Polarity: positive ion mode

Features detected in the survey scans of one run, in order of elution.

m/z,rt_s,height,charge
154.997,648,2.5e1,-
156.974,648,1.2e1,-
114.966,648,1.1e1,-
101.508,648,9.1e0,-
102.040,649,4.1e0,-
169.976,649,2.1e1,-
100.960,650,4.1e0,-
258.883,650,1.8e1,-
100.509,651,4.2e1,-
124.959,651,7.1e0,-
128.951,652,5.8e1,-
165.997,652,1.2e1,-
145.946,652,1.9e1,-
125.984,652,7.1e0,-
137.958,653,5.1e0,-
115.968,653,3.8e1,-
117.953,654,1.5e1,-
153.992,654,1.0e1,-
101.960,654,6.1e0,-
101.066,654,1.1e1,-
140.962,654,1.1e1,-
101.006,654,4.1e0,-
140.992,656,2.0e1,-
113.017,656,2.0e1,-
127.979,658,7.1e0,-
141.965,658,8.4e1,-
130.973,658,5.2e1,-
102.089,659,6.1e0,-
100.012,660,1.1e1,-
110.519,660,9.1e0,-
499.341,660,5.7e0,-
125.965,660,5.1e0,-
101.079,660,1.0e1,-
115.964,661,2.8e1,-
111.520,662,3.2e1,-
278.223,662,4.1e1,-
142.987,662,1.2e1,-
139.991,663,5.4e1,-
140.997,663,2.6e1,-
143.964,665,3.9e1,-
125.961,666,7.1e0,-
117.958,666,1.2e1,-
101.071,666,1.2e1,-
260.907,666,6.1e0,-
111.979,667,2.5e1,-
139.994,668,5.2e1,-
201.009,668,1.1e1,-
140.955,669,7.6e0,-
113.967,670,7.3e1,-
101.009,670,7.1e0,-
148.974,670,4.1e0,-
112.522,670,2.4e1,-
140.988,670,1.9e1,-
101.511,671,9.1e0,-
171.999,672,1.4e1,-
236.949,672,4.1e0,-
174.961,672,3.0e0,-
110.528,673,1.0e1,-
260.892,674,1.0e1,-
145.953,674,2.0e1,-
111.983,674,1.7e1,-
113.013,675,1.7e1,-
110.020,675,5.8e1,-
452.246,675,2.5e1,-
412.208,675,1.9e1,-
147.988,675,4.1e0,-
114.077,676,9.1e0,-
141.964,676,7.4e1,-
542.323,676,4.1e1,-
143.966,676,3.8e1,-
288.638,676,1.5e1,-
574.288,676,8.1e0,-
172.952,676,6.1e0,-
153.949,676,4.1e0,-
161.990,676,3.0e0,-
487.239,677,4.3e1,-
469.251,677,1.3e1,-
113.020,677,2.5e1,-
502.366,677,6.1e0,-
111.520,678,4.2e1,-
182.981,678,4.0e1,-
114.067,678,6.1e0,-
130.967,678,4.0e1,-
471.138,678,1.8e1,-
523.352,678,1.4e1,-
498.301,678,1.1e1,-
184.993,679,4.4e1,-
126.956,679,1.1e1,-
144.986,679,1.1e1,-
545.200,679,7.1e0,-
145.961,679,1.5e1,-
139.992,680,5.7e1,-
100.507,680,4.6e1,-
142.950,680,9.2e0,-
100.009,680,9.1e0,-
505.267,680,6.3e1,-
112.515,681,1.9e1,-
100.955,681,4.1e0,-
201.001,681,5.1e0,-
102.092,681,5.1e0,-
